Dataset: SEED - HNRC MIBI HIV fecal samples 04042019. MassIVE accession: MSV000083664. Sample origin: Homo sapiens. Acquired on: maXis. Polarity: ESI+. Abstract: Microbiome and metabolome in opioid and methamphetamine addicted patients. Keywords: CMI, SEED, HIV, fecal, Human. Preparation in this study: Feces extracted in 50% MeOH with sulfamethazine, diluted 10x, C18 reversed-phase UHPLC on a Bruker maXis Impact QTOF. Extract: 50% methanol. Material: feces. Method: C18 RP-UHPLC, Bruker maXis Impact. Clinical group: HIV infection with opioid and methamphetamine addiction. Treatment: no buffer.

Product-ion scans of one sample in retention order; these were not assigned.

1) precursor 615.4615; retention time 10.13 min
615.4626 : 100
281.2487 : 7
80.9507 : 6

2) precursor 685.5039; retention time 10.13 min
685.5038 : 100
684.0002 : 4
682.4936 : 5
665.6337 : 4
664.6144 : 6
625.3830 : 4
307.2606 : 14
280.2589 : 4
263.2596 : 3
218.9218 : 3

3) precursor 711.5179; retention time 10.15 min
711.5184 : 100

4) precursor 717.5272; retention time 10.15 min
717.5268 : 100
715.5290 : 10
715.4701 : 2
714.5261 : 53
714.4474 : 11
713.5251 : 14
713.4433 : 1
659.5254 : 1
497.2827 : 2

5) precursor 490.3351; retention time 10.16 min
490.3349 : 100
262.0929 : 4
226.9548 : 5
225.0405 : 5
224.0392 : 35
220.0463 : 4
208.0420 : 12
206.0278 : 5
158.9645 : 4
80.9489 : 4

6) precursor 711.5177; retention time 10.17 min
711.5177 : 100

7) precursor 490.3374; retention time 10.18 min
490.3354 : 100
473.3397 : 3
440.3569 : 5
248.0742 : 3
225.0431 : 7
224.0374 : 24
208.0439 : 17
206.1202 : 3
206.0309 : 4
80.9484 : 6

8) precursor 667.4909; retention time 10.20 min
667.4908 : 100
628.4964 : 1
627.4933 : 1
346.2419 : 1
345.2379 : 1

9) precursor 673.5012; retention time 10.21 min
673.5046 : 100
671.5035 : 22
671.4211 : 11
670.5011 : 85
670.4235 : 35
670.3549 : 2
669.5027 : 9
669.3931 : 3
378.2741 : 2
377.2664 : 7

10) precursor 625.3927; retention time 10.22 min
625.3919 : 21
623.0323 : 22
622.0286 : 100
558.0187 : 5
541.0101 : 2
540.0068 : 14
477.9890 : 4
455.9888 : 2
393.9702 : 4
345.2392 : 9

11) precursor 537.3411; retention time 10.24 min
537.3401 : 100
318.7960 : 2
299.3079 : 4
283.2797 : 2
282.2800 : 12
281.2937 : 3
266.2796 : 1
264.2702 : 4
262.2549 : 4
252.2669 : 2

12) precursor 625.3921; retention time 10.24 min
625.3937 : 28
623.4621 : 8
623.0319 : 25
622.0298 : 100
558.0201 : 4
541.0059 : 3
540.0045 : 12
477.9885 : 5
475.9928 : 3
415.9753 : 3

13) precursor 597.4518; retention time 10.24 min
597.4482 : 100
595.3831 : 7
578.5923 : 10
556.4318 : 7
340.3603 : 6
313.2763 : 10
256.2663 : 6
200.9549 : 7

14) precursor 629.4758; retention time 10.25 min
629.4763 : 100
627.9313 : 1
627.4805 : 1
627.4077 : 5
626.4771 : 3
626.3956 : 20
585.5322 : 1
517.3435 : 1
345.2427 : 1
206.8978 : 1

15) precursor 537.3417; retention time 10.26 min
537.3401 : 100
535.3247 : 1
408.7814 : 1
299.3038 : 3
283.2888 : 1
282.2807 : 11
281.3000 : 2
264.2726 : 2
262.2547 : 4
184.8935 : 2

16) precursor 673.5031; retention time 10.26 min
673.5032 : 100
671.5052 : 2
671.4248 : 13
670.5027 : 9
670.4224 : 41
669.4245 : 4
631.3779 : 4
630.3697 : 10
629.3738 : 15
629.3186 : 3

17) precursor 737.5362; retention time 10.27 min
737.5313 : 100
735.5069 : 10
735.4507 : 16
735.0093 : 9
734.5120 : 10
669.4172 : 3
455.2919 : 4
454.2935 : 4
218.9216 : 3

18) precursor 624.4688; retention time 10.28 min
624.4685 : 80
622.0290 : 100
558.0187 : 4
540.0057 : 14
511.3441 : 2
477.9908 : 5
475.9951 : 3
455.9905 : 3
413.9797 : 2
393.9703 : 4

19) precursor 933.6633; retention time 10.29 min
933.6631 : 100
310.2845 : 1
309.2840 : 1

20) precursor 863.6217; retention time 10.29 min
863.6219 : 100
861.5945 : 1
860.6552 : 1
859.6367 : 1
284.2694 : 1
283.2636 : 1

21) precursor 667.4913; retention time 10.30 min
667.4918 : 100
665.4276 : 4
630.3727 : 5
629.3730 : 16
405.3546 : 5
327.2305 : 3
263.2576 : 3
233.1898 : 3
213.1634 : 3
189.1702 : 3

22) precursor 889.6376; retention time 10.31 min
889.6380 : 100
887.5661 : 1
609.2723 : 1
592.2639 : 1
591.2625 : 3
310.2835 : 1
309.2795 : 1

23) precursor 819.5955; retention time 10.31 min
819.5959 : 100
816.5995 : 1
284.2680 : 1
283.2657 : 1

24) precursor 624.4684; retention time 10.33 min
624.4692 : 4
622.0289 : 100
558.0180 : 3
540.0073 : 10
477.9887 : 3
475.9945 : 2
393.9728 : 2

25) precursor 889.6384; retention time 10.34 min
889.6387 : 100
887.5757 : 2
610.2782 : 2
609.2722 : 4
608.2687 : 1
592.2627 : 3
591.2612 : 8
531.2416 : 1
310.2834 : 1
309.2824 : 1

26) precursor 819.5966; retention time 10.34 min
819.5957 : 100
817.5884 : 1
817.5292 : 1
817.0709 : 1
816.6031 : 2
310.2829 : 1
309.2803 : 12
284.2737 : 1
283.2656 : 1
277.2172 : 1

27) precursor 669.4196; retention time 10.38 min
669.4211 : 100
667.4907 : 16
612.4665 : 3
217.1951 : 1
158.9652 : 1

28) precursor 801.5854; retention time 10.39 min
801.5853 : 100

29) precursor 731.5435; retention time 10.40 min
731.5437 : 100

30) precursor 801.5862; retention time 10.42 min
801.5856 : 100
